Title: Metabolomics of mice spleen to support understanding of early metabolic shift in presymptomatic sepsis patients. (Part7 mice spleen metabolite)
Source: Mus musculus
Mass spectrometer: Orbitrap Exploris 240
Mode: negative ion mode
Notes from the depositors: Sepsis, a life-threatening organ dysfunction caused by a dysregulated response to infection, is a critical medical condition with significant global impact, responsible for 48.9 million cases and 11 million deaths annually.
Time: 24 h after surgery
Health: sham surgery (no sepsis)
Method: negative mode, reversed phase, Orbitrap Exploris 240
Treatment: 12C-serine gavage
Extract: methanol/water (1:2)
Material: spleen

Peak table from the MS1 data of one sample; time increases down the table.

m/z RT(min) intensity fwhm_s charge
237.939 1.22 1.0e5 3 -
282.121 1.22 6.4e4 3 -
118.993 1.22 5.9e4 21 -
295.065 1.22 5.8e4 3 -
111.009 1.22 4.0e4 3 -
200.933 1.22 3.9e4 26 -
158.932 1.22 3.8e4 4 -
246.073 1.23 2.0e5 3 -
245.971 1.23 2.0e5 3 -
346.011 1.23 2.0e5 3 -
259.105 1.23 1.4e5 4 -
135.030 1.23 1.0e5 3 -
119.035 1.23 6.3e4 5 -
253.979 1.23 5.3e4 3 -
161.046 1.23 4.9e4 6 -
101.024 1.23 4.9e4 6 -
200.973 1.23 4.6e4 4 -
379.021 1.23 3.2e4 3 -
226.801 1.24 1.7e5 3 -
306.969 1.24 6.5e4 2 -
270.911 1.24 5.1e4 3 -
268.105 1.24 4.5e4 3 -
272.908 1.24 3.8e4 3 -
71.014 1.24 3.1e4 5 -
260.137 1.25 1.3e5 3 -
252.778 1.25 3.7e4 2 -
159.842 1.26 2.1e5 2 -
195.811 1.26 1.8e5 9 -
247.057 1.26 1.5e5 3 -
208.901 1.26 1.4e5 3 -
120.013 1.26 1.3e5 2 -
229.047 1.26 1.3e5 3 -
199.805 1.26 1.2e5 6 -
339.898 1.26 1.1e5 3 -
341.895 1.26 1.1e5 3 -
218.929 1.26 9.8e4 3 -
254.906 1.26 8.2e4 3 -
264.935 1.26 7.9e4 3 -
313.950 1.26 7.7e4 5 -
307.915 1.26 6.2e4 3 -
259.816 1.26 4.4e4 13 -
174.940 1.26 4.2e4 3 -
301.926 1.26 4.0e4 3 -
323.979 1.26 3.8e4 5 -
265.949 1.26 3.3e4 3 -
283.105 1.26 3.2e4 3 -
260.089 1.27 1.5e5 6 1
323.060 1.27 1.4e5 3 -
277.973 1.27 1.3e5 4 -
194.103 1.27 1.2e5 2 -
230.126 1.27 1.2e5 3 -
297.955 1.27 9.8e4 3 -
333.932 1.27 9.2e4 5 -
209.067 1.27 6.9e4 3 -
335.929 1.27 6.0e4 3 -
287.148 1.27 4.1e4 3 -
187.861 1.29 1.3e5 4 -
134.988 1.29 1.2e5 18 -
183.848 1.29 1.2e5 5 -
128.878 1.29 1.2e5 6 -
308.099 1.29 9.0e4 3 -
189.858 1.29 8.1e4 4 -
185.845 1.29 8.0e4 5 -
138.907 1.29 4.6e4 5 -
228.960 1.29 4.0e4 6 -
257.819 1.30 1.2e5 14 -
238.859 1.30 6.3e4 4 -
196.941 1.30 6.1e4 51 -
240.856 1.30 4.9e4 3 -
210.950 1.30 4.3e4 6 -
329.948 1.30 3.9e4 3 -
141.868 1.30 3.6e4 11 -
219.846 1.31 2.0e5 18 -
221.843 1.31 1.4e5 17 -
255.822 1.31 1.1e5 13 -
170.833 1.31 1.1e5 17 -
168.836 1.31 6.6e4 16 -
172.830 1.31 6.6e4 18 -
265.851 1.31 4.8e4 17 -
293.970 1.31 4.1e4 3 -
267.848 1.31 3.4e4 17 -
247.963 1.32 9.6e4 3 -
257.072 1.32 9.3e4 5 -
239.931 1.32 7.0e4 3 -
289.984 1.33 6.7e4 3 -
232.094 1.33 5.9e4 3 -
346.944 1.33 4.9e4 4 -
308.971 1.33 4.2e4 4 -
199.936 1.33 3.9e4 21 -
131.046 1.33 3.5e4 3 -
319.000 1.33 3.4e4 4 -
258.056 1.34 1.6e5 3 -
283.079 1.34 1.6e5 3 -
283.939 1.34 1.1e5 4 -
299.937 1.34 8.7e4 3 -
344.948 1.34 8.3e4 4 -
345.864 1.34 7.9e4 3 -
263.961 1.34 7.4e4 3 -
110.985 1.34 7.3e4 3 -
347.860 1.34 7.1e4 3 -
365.005 1.34 6.8e4 3 -
354.976 1.34 6.4e4 3 -
301.934 1.34 4.6e4 3 -
271.915 1.34 3.7e4 4 -
368.059 1.35 1.3e5 3 -
152.002 1.35 9.3e4 3 -
262.105 1.35 7.2e4 2 -
301.163 1.37 1.8e5 3 -
144.924 1.37 1.4e5 3 -
85.947 1.37 8.9e4 3 -
181.925 1.37 8.5e4 2 -
225.934 1.37 7.3e4 2 -
274.152 1.37 7.3e4 3 -
165.844 1.37 6.7e4 11 -
101.934 1.37 4.9e4 4 -
99.926 1.37 4.1e4 5 -
293.922 1.37 3.5e4 4 -
189.957 1.38 8.5e4 3 -
288.132 1.38 7.2e4 3 -
157.872 1.39 1.6e5 3 -
136.910 1.39 1.5e5 6 -
170.871 1.39 1.5e5 11 -
180.900 1.39 1.2e5 17 -
215.160 1.39 1.2e5 3 -
273.121 1.39 1.1e5 3 -
172.868 1.39 9.4e4 15 -
313.953 1.39 9.2e4 3 -
344.866 1.39 8.6e4 16 -
154.947 1.39 7.8e4 53 -
323.982 1.39 7.3e4 3 -
349.868 1.39 6.6e4 9 -
315.950 1.39 6.4e4 3 -
210.885 1.39 4.8e4 5 -
145.941 1.39 4.8e4 39 -
159.870 1.39 4.5e4 3 -
98.907 1.39 4.2e4 6 -
197.890 1.39 4.1e4 5 -
153.900 1.39 4.0e4 11 -
92.920 1.39 3.8e4 4 -
193.877 1.39 3.7e4 3 -
248.887 1.39 3.5e4 6 -
275.880 1.39 3.4e4 16 -
326.830 1.39 3.4e4 15 -
246.110 1.40 1.7e5 3 1
206.104 1.40 1.2e5 3 -
256.955 1.40 1.1e5 17 -
146.082 1.40 6.9e4 3 -
215.067 1.40 6.0e4 3 -
105.019 1.40 5.0e4 3 -
334.838 1.40 4.3e4 15 -
343.995 1.44 1.3e5 11 1
465.787 1.44 9.7e4 15 -
511.793 1.44 9.6e4 16 -
235.039 1.44 7.4e4 3 -
287.052 1.45 1.6e5 3 -
389.168 1.45 1.1e5 3 -
111.020 1.45 7.5e4 3 -
285.939 1.46 2.0e5 2 -
257.995 1.46 1.5e5 2 -
219.099 1.46 1.5e5 3 -
185.057 1.46 1.3e5 3 -
295.968 1.46 1.1e5 2 -
88.040 1.46 6.7e4 3 -
259.003 1.46 5.6e4 2 -
259.986 1.47 1.2e5 3 -
344.947 1.47 1.1e5 4 -
308.971 1.47 1.1e5 3 -
319.000 1.47 1.1e5 3 -
354.976 1.47 9.2e4 4 -
283.078 1.47 8.8e4 3 -
267.994 1.47 8.7e4 3 -
258.056 1.47 7.8e4 2 -
365.005 1.47 7.6e4 3 -
346.944 1.47 7.3e4 4 -
220.083 1.47 6.2e4 3 -
580.851 1.47 5.3e4 3 -
239.929 1.47 5.1e4 3 -
266.088 1.47 3.8e4 3 -
229.874 1.48 1.8e5 17 -
246.965 1.48 3.4e4 11 -
212.882 1.48 3.4e4 4 -
231.871 1.50 6.1e4 17 -
565.048 1.50 3.4e4 4 -
161.850 1.51 1.8e5 13 -
123.902 1.51 1.4e5 12 -
273.910 1.51 7.1e4 3 -
143.884 1.51 6.5e4 4 -
141.913 1.51 5.4e4 8 -
145.881 1.51 5.3e4 4 -
155.910 1.51 4.0e4 9 -
219.863 1.52 1.6e5 6 -
163.847 1.52 1.6e5 13 -
199.899 1.52 1.5e5 12 -
223.902 1.52 1.4e5 9 -
209.834 1.52 1.3e5 4 -
238.875 1.52 1.3e5 4 -
153.913 1.52 1.3e5 12 -
133.907 1.52 1.0e5 9 -
189.871 1.52 9.7e4 4 -
248.904 1.52 9.3e4 6 -
148.879 1.52 8.3e4 6 -
213.873 1.52 8.0e4 9 -
303.913 1.52 7.6e4 6 -
123.878 1.52 7.4e4 6 -
252.916 1.52 7.0e4 4 -
91.912 1.52 6.8e4 11 -
220.909 1.52 6.1e4 4 -
228.846 1.52 5.5e4 3 -
103.920 1.52 4.6e4 16 -
230.843 1.52 4.5e4 3 -
240.872 1.52 3.7e4 4 -
157.863 1.52 3.7e4 3 -
173.926 1.53 1.7e5 3 -
445.053 1.53 1.6e5 3 -
144.923 1.53 1.5e5 4 -
85.947 1.53 1.3e5 3 -
307.984 1.53 8.7e4 4 -
130.936 1.53 6.4e4 4 -
115.921 1.53 4.8e4 2 -
232.931 1.54 2.0e5 3 -
533.106 1.54 1.9e5 2 -
185.057 1.54 1.8e5 2 -
188.941 1.54 1.6e5 3 1
233.078 1.54 1.5e5 2 -
246.110 1.54 9.4e4 3 -
185.947 1.54 9.3e4 2 -
229.937 1.54 8.2e4 3 -
143.952 1.54 8.0e4 3 -
157.931 1.54 7.6e4 3 -
175.942 1.54 6.8e4 4 -
189.940 1.54 5.3e4 3 -
141.936 1.54 4.4e4 3 -
186.934 1.54 4.4e4 3 -
71.014 1.55 1.6e5 3 -
85.030 1.55 1.6e5 2 -
162.983 1.55 1.2e5 6 -
210.983 1.55 1.2e5 2 -
355.009 1.55 1.2e5 3 -
128.035 1.55 1.1e5 3 -
191.050 1.55 9.6e4 2 -
219.015 1.55 9.0e4 3 -
229.048 1.55 7.2e4 2 -
417.948 1.55 6.8e4 3 -
250.003 1.55 6.7e4 2 -
237.025 1.55 5.6e4 3 -
87.009 1.55 5.6e4 5 -
331.948 1.55 5.5e4 2 -
203.082 1.55 5.3e4 4 -
448.875 1.55 4.5e4 3 -
145.014 1.55 3.7e4 3 -
146.046 1.55 3.3e4 3 -
471.935 1.57 1.7e5 3 -
335.942 1.57 1.5e5 4 -
306.989 1.57 7.6e4 3 -
453.925 1.57 6.2e4 3 -
272.934 1.57 5.9e4 3 -
297.874 1.57 4.8e4 3 -
188.913 1.57 4.2e4 4 -
473.932 1.57 4.1e4 3 -
325.913 1.58 2.0e5 5 1
358.045 1.58 9.3e4 2 -
281.905 1.58 7.7e4 4 -
319.879 1.58 6.0e4 4 -
353.056 1.58 5.0e4 3 -
338.891 1.58 4.5e4 3 -
435.867 1.58 4.3e4 3 -
178.884 1.58 4.1e4 3 -
351.861 1.58 3.9e4 5 -
353.858 1.58 3.5e4 3 -
115.004 1.60 4.2e4 4 -
533.222 1.66 5.8e4 4 -
119.908 1.66 4.9e4 8 -
303.913 1.69 8.3e4 29 -
220.909 1.69 5.7e4 29 -
498.785 1.69 4.7e4 28 -
91.912 1.70 7.7e4 29 -
146.046 1.71 4.0e4 4 -
308.864 1.72 3.6e4 12 -
307.856 1.75 1.3e5 37 -
201.136 1.75 1.3e5 4 -
465.787 1.75 1.2e5 29 -
133.907 1.75 1.1e5 22 -
336.859 1.76 1.6e5 30 1
453.786 1.76 5.7e4 30 -
155.910 1.76 4.9e4 29 -
461.795 1.76 4.4e4 24 -
163.941 1.77 1.8e5 30 -
171.879 1.77 4.6e4 13 -
136.902 1.77 4.5e4 26 -
185.093 1.77 4.1e4 3 -
123.902 1.78 1.7e5 16 -
463.794 1.78 6.1e4 14 1
125.899 1.78 5.8e4 28 -
315.864 1.78 4.9e4 36 -
159.869 1.80 5.3e4 21 -
205.936 1.80 4.7e4 29 -
117.936 1.80 3.8e4 17 -
101.941 1.81 1.5e5 30 -
239.903 1.81 1.4e5 30 -
511.793 1.81 1.2e5 30 -
160.893 1.81 4.8e4 20 -
159.894 1.81 4.4e4 41 -
263.866 1.81 3.6e4 30 -
143.935 1.82 1.4e5 28 -
138.907 1.82 4.6e4 18 -
114.918 1.82 3.6e4 7 -
524.861 1.82 3.4e4 3 -
580.871 1.82 3.3e4 3 -
217.004 1.83 1.9e5 3 -
419.933 1.83 1.7e5 3 -
262.003 1.83 1.6e5 3 -
582.866 1.83 1.1e5 3 1
270.010 1.83 1.1e5 3 -
240.937 1.83 1.1e5 3 -
374.987 1.83 1.0e5 3 -
252.962 1.83 9.6e4 3 -
242.934 1.83 7.8e4 3 -
318.953 1.83 7.7e4 3 -
307.000 1.83 7.3e4 3 -
273.972 1.83 7.2e4 3 -
158.908 1.83 7.0e4 10 -
251.974 1.83 6.8e4 3 -
213.918 1.83 6.1e4 4 -
103.920 1.83 5.4e4 29 -
203.889 1.83 5.2e4 5 -
378.930 1.83 5.1e4 3 -
276.913 1.83 3.9e4 3 -
278.910 1.83 3.8e4 3 -
185.947 1.83 3.7e4 11 -
407.932 1.83 3.4e4 3 -
299.919 1.83 3.3e4 5 -
276.139 1.84 1.2e5 3 -
156.895 1.84 4.2e4 25 -
240.855 1.84 3.4e4 12 -
236.930 1.85 1.1e5 30 -
162.893 1.85 8.4e4 25 -
257.914 1.85 8.3e4 30 -
123.902 1.87 1.8e5 13 -
293.885 1.87 1.1e5 14 -
248.904 1.87 1.0e5 29 -
352.854 1.87 7.1e4 15 -
216.870 1.87 3.5e4 19 -
223.902 1.88 1.2e5 29 -
195.811 1.88 8.6e4 30 -
257.819 1.89 8.4e4 15 -
173.093 1.90 1.2e5 3 -
303.029 1.90 9.1e4 2 1
302.021 1.90 4.7e4 2 -
293.000 1.90 4.0e4 2 -
164.836 1.91 1.0e5 6 -
172.868 1.91 8.6e4 20 -
187.861 1.91 7.6e4 13 -
183.848 1.91 7.2e4 14 -
339.838 1.91 5.7e4 6 -
207.976 1.91 5.0e4 27 -
238.858 1.91 4.9e4 6 -
334.838 1.91 4.8e4 23 -
185.845 1.91 4.4e4 14 -
248.887 1.91 3.8e4 8 -
193.877 1.91 3.6e4 20 -
212.882 1.91 3.6e4 22 -
149.887 1.91 3.5e4 11 -
180.900 1.93 1.5e5 30 -
136.863 1.93 1.4e5 19 -
126.881 1.93 1.4e5 14 -
170.871 1.93 1.4e5 21 -
136.910 1.93 1.3e5 21 -
128.878 1.93 8.5e4 15 -
170.833 1.93 7.7e4 30 -
189.858 1.93 5.8e4 11 -
272.958 1.93 5.8e4 2 -
197.890 1.93 4.9e4 16 -
304.984 1.93 4.6e4 2 -
153.900 1.93 4.5e4 6 -
258.978 1.93 4.4e4 3 -
285.909 1.93 3.6e4 30 -
128.035 1.93 3.3e4 4 -
207.918 1.93 3.2e4 21 -
157.872 1.94 1.9e5 25 -
221.842 1.94 1.6e5 15 -
255.822 1.94 8.9e4 15 -
231.871 1.94 8.2e4 30 -
265.851 1.94 6.0e4 15 -
326.830 1.94 5.8e4 23 -
275.880 1.94 5.2e4 30 -
199.805 1.94 5.2e4 30 -
168.836 1.94 4.8e4 25 -
172.830 1.94 4.6e4 14 -
246.965 1.94 3.9e4 14 -
182.897 1.95 5.3e4 29 -
178.018 1.95 4.0e4 3 -
285.853 1.95 3.9e4 9 -
185.884 1.95 3.3e4 24 -
259.816 1.95 3.2e4 24 -
244.167 1.96 8.7e4 3 -
274.141 1.97 1.3e5 4 -
177.957 1.97 3.2e4 20 -
611.718 1.97 3.2e4 27 -
327.966 1.98 1.6e5 4 -
337.994 1.98 8.5e4 4 -
